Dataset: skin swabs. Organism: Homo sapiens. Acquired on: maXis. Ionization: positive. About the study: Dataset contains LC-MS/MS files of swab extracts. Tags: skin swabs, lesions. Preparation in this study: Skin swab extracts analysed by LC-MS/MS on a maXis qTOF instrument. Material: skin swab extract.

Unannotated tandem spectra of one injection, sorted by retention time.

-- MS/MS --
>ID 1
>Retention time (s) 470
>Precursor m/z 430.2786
    97.107|8
    107.081|48
    136.124|55
    149.131|30
    159.115|28
    164.150|28
    164.197|6
    189.166|43
    199.891|34
    205.158|32
    208.175|33
    233.152|28
    247.228|33
    289.784|22
    391.269|29
    409.375|47
    410.379|100
    410.426|8
    413.147|25
    427.328|34
    427.405|68
    428.338|77
    428.402|77

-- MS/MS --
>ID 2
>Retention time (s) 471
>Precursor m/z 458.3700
    161.123|39
    175.018|24
    177.163|16
    188.126|100
    203.175|20
    206.138|25
    217.196|43
    226.107|23
    227.172|42
    233.191|29
    257.193|17
    297.209|21
    301.932|21
    383.335|25
    411.367|34
    430.142|13
    430.423|10
    439.345|38
    440.145|33
    441.368|76
    456.372|18

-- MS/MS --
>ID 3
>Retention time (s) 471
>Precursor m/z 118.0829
    101.341|7
    118.086|100

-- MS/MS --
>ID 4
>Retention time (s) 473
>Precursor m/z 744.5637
    87.046|31
    89.079|24
    97.100|19
    99.082|19
    115.110|56
    117.084|26
    133.086|76
    155.094|27
    173.152|38
    175.123|18
    221.142|18
    225.277|28
    271.189|25
    272.199|19
    285.130|20
    309.202|19
    310.289|26
    421.346|20
    491.401|18
    492.420|19
    515.260|20
    583.226|20
    605.569|25
    647.475|65
    647.611|18
    648.476|100
    649.504|19
    663.426|25
    665.063|26
    683.474|21
    709.465|19
    709.548|23
    714.461|20
    715.488|24
    727.562|37
    728.584|20

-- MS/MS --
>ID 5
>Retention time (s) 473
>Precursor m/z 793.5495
    149.133|37
    228.111|40
    249.175|25
    302.811|26
    329.164|30
    334.788|42
    339.195|23
    339.249|24
    353.292|21
    440.283|29
    447.265|32
    460.349|30
    477.723|44
    491.415|24
    523.988|27
    541.396|24
    582.368|22
    648.361|31
    673.484|100
    674.500|21
    676.479|25
    689.349|27
    701.725|22
    706.500|29
    711.368|36
    713.557|46
    714.984|27
    729.846|30
    737.446|41
    764.707|25
    777.427|36
    789.516|28
    791.480|27
    791.533|31
    791.585|23
    791.679|22

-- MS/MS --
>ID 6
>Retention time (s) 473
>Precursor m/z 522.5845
    87.079|45
    101.062|35
    115.074|53
    141.088|17
    147.102|23
    171.100|32
    228.120|25
    233.138|30
    262.051|10
    263.184|29
    285.299|38
    298.345|41
    299.350|38
    331.261|21
    334.004|26
    337.001|16
    343.881|15
    377.319|20
    405.953|19
    412.810|23
    423.259|26
    477.825|12
    481.356|100
    507.409|25
    509.393|10
    514.367|37
    519.820|25

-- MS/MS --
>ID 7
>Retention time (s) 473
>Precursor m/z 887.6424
    115.111|87
    159.146|9
    173.153|100
    174.148|15
    228.124|9
    229.120|9
    231.194|63
    232.194|17
    249.202|9
    267.163|8
    285.278|10
    289.232|31
    290.236|9
    309.225|9
    325.803|8
    347.287|12
    349.261|8
    363.259|9
    368.274|9
    417.215|8
    424.334|8
    465.345|8
    479.375|9
    491.427|27
    597.450|16
    605.383|9
    640.405|8
    683.339|10
    686.104|10
    692.975|12
    735.338|11
    884.549|13
    884.587|10
    885.487|10
    885.571|28
    887.644|16

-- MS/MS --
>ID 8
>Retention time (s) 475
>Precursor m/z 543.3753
    103.084|50
    114.957|44
    115.081|35
    133.084|37
    137.107|47
    151.086|46
    228.125|49
    259.216|24
    260.135|34
    265.108|34
    290.287|36
    327.730|44
    337.106|24
    338.317|24
    376.794|33
    395.377|19
    400.398|20
    412.189|32
    417.346|20
    484.066|32
    486.666|38
    487.466|38
    501.339|31
    504.907|35
    510.310|32
    535.351|34
    540.354|29
    540.416|100
    541.363|20
    541.495|32

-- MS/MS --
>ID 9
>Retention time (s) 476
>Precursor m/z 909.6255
    115.111|41
    173.158|62
    252.152|47
    265.987|34
    283.011|49
    329.225|28
    342.808|29
    400.345|40
    410.794|34
    487.326|36
    491.437|36
    501.316|40
    519.321|34
    531.353|26
    538.781|27
    599.688|64
    621.411|37
    660.372|40
    677.927|29
    732.440|26
    738.499|37
    750.435|29
    751.474|46
    765.503|33
    791.826|56
    794.560|40
    809.513|32
    838.311|37
    882.463|24
    884.587|27
    888.468|31
    904.725|30
    905.679|41
    906.089|37
    907.553|68
    907.621|100

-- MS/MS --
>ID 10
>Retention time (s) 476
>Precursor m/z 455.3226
    81.032|30
    87.080|34
    101.097|35
    115.112|52
    173.150|100
    185.132|47
    228.118|35
    233.172|54
    286.834|35
    313.848|5
    347.274|28
    371.244|18
    380.313|28
    382.155|39
    389.028|19
    403.350|27
    415.455|14
    421.354|19
    429.284|24
    431.220|17
    435.367|24
    435.423|24
    436.379|16
    436.692|23
    452.474|34
    453.024|17
    453.381|26

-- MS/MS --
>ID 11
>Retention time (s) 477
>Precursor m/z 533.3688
    80.946|50
    82.940|31
    108.082|72
    139.072|35
    165.109|46
    190.900|45
    219.164|64
    229.216|45
    271.155|37
    272.147|64
    273.790|42
    299.182|43
    328.709|58
    335.987|65
    363.756|37
    365.974|59
    373.216|29
    375.125|31
    379.282|36
    387.231|43
    405.056|38
    425.315|31
    447.269|64
    467.130|35
    494.016|25
    513.244|48
    518.324|31
    526.131|36
    530.426|62
    531.377|25
    531.430|100

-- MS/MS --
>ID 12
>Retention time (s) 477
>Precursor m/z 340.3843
    236.244|100
    262.058|76
    295.811|57
    298.307|66
    299.702|27
    301.133|66
    323.061|74
    337.750|22
    338.846|37

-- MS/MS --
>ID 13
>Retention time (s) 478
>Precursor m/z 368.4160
    93.074|47
    160.119|49
    161.134|100
    171.123|43
    185.141|44
    207.208|75
    228.113|51
    228.185|47
    288.847|27
    309.022|43
    324.044|34
    329.916|54
    366.370|52

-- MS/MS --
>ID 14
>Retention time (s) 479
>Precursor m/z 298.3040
    118.087|89
    188.120|100
    198.101|96
    230.877|65
    283.177|70
    285.158|52
    296.293|51

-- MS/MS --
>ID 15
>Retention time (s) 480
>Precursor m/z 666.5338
    145.122|100
    146.127|8
    217.178|15
    217.200|5
    218.187|3
    281.033|2
    289.238|27
    289.324|2
    298.733|2
    361.299|13
    362.299|5
    362.359|3
    384.196|2
    433.349|11
    434.355|3
    505.413|4
    577.484|3
    601.912|3
    625.390|2
    649.525|20
    650.523|11
    651.525|2
    663.444|2
    663.947|2

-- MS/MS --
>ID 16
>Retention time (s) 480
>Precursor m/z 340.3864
    158.965|46
    162.991|57
    180.870|79
    281.948|42
    297.333|24
    338.349|100

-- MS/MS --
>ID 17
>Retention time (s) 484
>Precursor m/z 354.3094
    89.041|7
    101.042|12
    103.056|4
    113.078|11
    115.055|6
    127.093|9
    127.111|5
    131.095|8
    147.083|8
    149.093|7
    167.125|7
    216.192|5
    226.104|5
    227.227|9
    233.288|2
    243.214|2
    261.220|8
    284.179|3
    284.283|4
    292.259|5
    294.987|5
    295.284|12
    312.274|3
    313.292|35
    314.294|10
    318.000|6
    331.300|100
    332.027|2
    332.302|29
    332.378|7
    333.316|8
    349.316|10
    352.056|5
    352.348|2

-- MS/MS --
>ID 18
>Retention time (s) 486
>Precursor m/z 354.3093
    77.100|6
    99.062|15
    100.060|5
    101.042|6
    103.054|6
    113.077|9
    115.058|7
    117.072|5
    118.035|7
    121.071|5
    127.095|9
    129.078|6
    130.073|6
    131.087|6
    137.095|5
    141.105|6
    145.104|4
    153.155|7
    169.148|7
    171.150|7
    183.152|6
    219.177|5
    245.228|6
    257.239|7
    293.254|5
    295.282|9
    296.280|6
    297.284|5
    310.156|5
    313.294|28
    314.292|15
    331.304|100
    332.047|5
    332.300|17
    333.306|13
    349.317|6

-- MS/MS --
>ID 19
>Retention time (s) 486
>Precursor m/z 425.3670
    95.086|59
    109.106|62
    110.102|27
    119.085|49
    133.103|28
    135.117|49
    136.118|26
    143.014|27
    149.133|33
    163.114|28
    163.145|41
    171.149|27
    177.166|39
    189.125|27
    191.178|31
    203.184|27
    205.196|36
    207.172|47
    208.173|31
    219.176|32
    219.209|69
    220.215|63
    231.179|99
    231.208|27
    232.155|35
    245.230|33
    257.185|47
    272.206|42
    313.258|27
    325.292|27
    340.322|29
    343.306|35
    355.331|33
    407.365|41
    423.304|100
    423.360|27

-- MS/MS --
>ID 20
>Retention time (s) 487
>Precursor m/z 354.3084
    75.027|16
    77.004|6
    83.086|7
    85.054|10
    97.047|9
    99.059|5
    101.041|6
    104.055|4
    111.119|6
    113.076|17
    117.072|9
    124.084|7
    127.094|6
    129.074|16
    131.089|13
    135.073|6
    135.088|6
    140.092|5
    143.120|7
    147.071|6
    187.151|5
    203.182|6
    213.166|5
    283.242|6
    285.257|5
    295.285|13
    303.276|4
    313.291|24
    314.299|7
    317.057|4
    331.304|100
    332.309|26
    332.367|5
    333.312|4
    349.314|14
    350.309|4

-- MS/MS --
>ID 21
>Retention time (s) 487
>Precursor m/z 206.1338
    102.054|7
    170.118|9
    173.831|1
    188.128|18
    206.137|100

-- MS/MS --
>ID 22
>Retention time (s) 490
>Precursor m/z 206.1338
    102.055|75
    109.075|32
    127.095|42
    148.114|42
    161.106|29
    170.117|100
    188.133|23
    189.128|38

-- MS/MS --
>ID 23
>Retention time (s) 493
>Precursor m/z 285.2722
    85.100|90
    85.975|11
    89.057|73
    151.144|82
    167.871|31
    179.146|71
    185.095|32
    217.888|61
    220.220|100
    229.212|52
    242.886|57
    261.899|59
    263.884|55

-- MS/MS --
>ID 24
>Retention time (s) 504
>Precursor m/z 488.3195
    89.059|33
    133.087|100
    134.086|24
    153.030|44
    166.094|25
    177.106|19
    188.104|43
    195.119|17
    219.123|29
    253.287|14
    253.903|35
    308.022|43
    325.266|48
    334.195|33
    337.816|31
    341.341|22
    353.218|24
    365.244|21
    369.339|29
    385.369|47
    442.233|27
    447.276|37
    477.345|39
    481.279|32
    486.374|22

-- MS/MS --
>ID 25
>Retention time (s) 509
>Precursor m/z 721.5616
    102.065|11
    127.150|14
    145.121|100
    218.186|5
    221.138|5
    228.113|10
    233.179|4
    247.157|8
    249.172|9
    265.119|9
    289.235|15
    290.210|7
    315.016|10
    323.086|6
    333.282|8
    345.181|8
    407.292|5
    433.248|11
    489.309|8
    506.424|8
    515.140|7
    541.400|4
    546.827|5
    590.395|7
    599.364|9
    610.347|8
    612.072|6
    621.408|8
    648.940|10
    661.623|7
    685.915|6
    704.705|7
    713.361|4
    714.460|6
    718.504|5
    719.502|12

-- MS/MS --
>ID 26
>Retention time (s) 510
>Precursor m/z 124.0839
    123.055|5
    123.090|12
    124.051|1
    124.086|100

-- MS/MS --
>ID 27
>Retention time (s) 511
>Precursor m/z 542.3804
    81.031|51
    115.112|71
    117.092|23
    139.079|7
    173.154|100
    174.157|12
    175.129|10
    185.133|26
    193.145|13
    214.158|40
    231.197|40
    233.175|26
    243.174|15
    255.157|9
    256.821|7
    269.190|7
    272.197|11
    272.698|7
    289.237|8
    299.348|14
    311.222|11
    347.279|26
    347.310|8
    369.263|24
    371.239|11
    387.262|7
    388.270|8
    389.265|7
    405.316|7
    429.284|30
    485.352|9
    501.327|11

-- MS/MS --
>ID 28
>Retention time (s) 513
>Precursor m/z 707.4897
    147.102|16
    155.071|31
    169.193|22
    175.134|23
    182.126|25
    198.120|19
    240.166|16
    255.167|24
    261.232|19
    305.272|17
    313.188|40
    315.096|17
    320.265|24
    329.186|47
    380.382|24
    382.397|20
    465.342|22
    478.907|18
    487.319|36
    504.338|17
    536.105|21
    621.398|83
    622.412|60
    622.902|18
    623.414|27
    635.408|29
    645.488|47
    667.272|17
    667.685|24
    703.521|17
    703.567|24
    704.110|20
    704.545|32
    705.489|100
    705.633|21
    705.972|29

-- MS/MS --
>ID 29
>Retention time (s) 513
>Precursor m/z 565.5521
    189.166|4
    223.197|3
    228.125|7
    257.244|5
    261.216|3
    281.292|12
    281.876|4
    282.277|82
    283.250|3
    283.282|32
    285.919|4
    299.304|34
    300.309|3
    307.251|6
    309.284|3
    309.325|18
    310.310|100
    311.314|15
    312.317|9
    327.336|24
    328.346|6
    352.359|5
    356.339|3
    356.838|3
    370.994|3
    371.801|3
    407.987|5
    466.106|3
    467.347|3
    485.376|3
    486.392|4
    528.326|3
    536.954|4
    541.302|3
    547.553|3
    562.628|5

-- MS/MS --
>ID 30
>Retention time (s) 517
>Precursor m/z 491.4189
    89.060|34
    96.919|38
    98.975|21
    115.076|29
    127.109|25
    127.145|22
    133.082|59
    190.898|19
    228.116|31
    237.268|19
    239.147|24
    245.798|21
    246.810|22
    250.932|27
    267.262|35
    272.067|6
    274.810|25
    282.792|15
    342.359|20
    348.059|25
    439.977|23
    447.403|46
    448.409|17
    450.995|26
    461.268|11
    469.794|29
    471.785|19
    475.386|29
    489.092|25
    491.426|100

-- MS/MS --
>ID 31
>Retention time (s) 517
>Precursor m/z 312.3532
    113.130|100
    141.159|60
    153.985|24
    233.074|88
    253.237|86
    266.121|82
    269.307|68
    296.130|67
    310.212|95
    310.312|86

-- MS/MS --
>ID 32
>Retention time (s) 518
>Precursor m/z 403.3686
    133.087|16
    151.093|100
    165.865|3
    275.162|15
    291.259|18
    320.036|14
    341.788|11
    385.351|9
    397.229|11
    403.367|39

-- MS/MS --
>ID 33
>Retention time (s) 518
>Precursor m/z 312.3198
    82.942|43
    169.952|57
    225.240|65
    310.314|100
    310.369|66

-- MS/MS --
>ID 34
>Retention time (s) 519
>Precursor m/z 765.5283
    99.077|9
    101.095|30
    103.077|8
    115.112|42
    115.140|10
    117.090|53
    118.086|12
    159.148|8
    173.154|100
    175.134|75
    197.112|10
    199.097|9
    199.153|8
    231.199|18
    233.174|68
    259.118|9
    271.158|12
    278.274|10
    279.189|10
    289.198|12
    291.212|10
    305.667|10
    347.165|11
    349.258|12
    350.300|15
    407.298|10
    433.012|9
    466.340|8
    483.364|9
    545.360|14
    605.420|8
    662.451|8
    723.015|8
    761.554|17
    762.578|52
    763.534|8

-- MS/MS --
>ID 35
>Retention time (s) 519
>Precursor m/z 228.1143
    100.108|81
    139.048|67
    155.973|100

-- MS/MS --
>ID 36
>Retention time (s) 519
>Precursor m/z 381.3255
    227.109|6
    289.292|6
    310.022|5
    363.311|6
    378.909|2
    379.321|4
    381.330|100

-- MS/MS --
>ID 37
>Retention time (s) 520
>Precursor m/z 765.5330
    115.074|1
    115.112|6
    117.090|11
    159.133|2
    173.154|6
    175.133|7
    191.130|2
    231.195|5
    233.179|3
    233.201|2
    243.114|1
    270.205|1
    271.152|3
    273.201|1
    276.864|1
    289.216|1
    291.218|3
    292.230|2
    355.069|1
    487.327|2
    497.393|1
    514.916|1
    552.640|1
    588.556|1
    598.362|1
    697.500|2
    708.458|2
    712.762|1
    719.491|2
    724.971|1
    761.572|3
    762.566|3
    763.028|1
    763.419|2
    763.552|2
    765.544|100

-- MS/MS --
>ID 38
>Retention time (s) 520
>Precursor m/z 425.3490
    100.112|100
    142.123|27
    149.054|66
    167.053|59
    197.191|46
    198.863|75
    219.136|75
    225.071|46
    228.077|73
    256.123|78
    267.009|86
    286.227|32
    361.201|40
    399.139|43
    405.325|71
    407.161|68
    423.339|18

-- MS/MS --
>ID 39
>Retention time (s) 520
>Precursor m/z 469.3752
    158.960|95
    217.889|52
    286.156|41
    357.238|17
    370.161|79
    379.095|48
    408.915|16
    413.802|61
    427.255|28
    431.779|61
    434.457|77
    440.351|90
    466.352|50
    467.386|82
    467.538|100
    467.568|93

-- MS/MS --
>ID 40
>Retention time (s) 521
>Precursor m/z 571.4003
    81.030|55
    101.096|19
    115.082|12
    115.111|84
    116.119|10
    117.091|38
    118.094|10
    173.152|100
    174.154|11
    175.132|24
    185.134|28
    214.157|16
    228.128|8
    231.197|47
    233.174|24
    243.174|24
    272.198|12
    272.695|9
    289.236|14
    313.199|17
    347.278|26
    369.269|13
    371.235|31
    429.282|41
    463.359|9
    486.347|9
    487.327|13
    489.329|8
    545.378|8
    561.405|10
    569.434|20
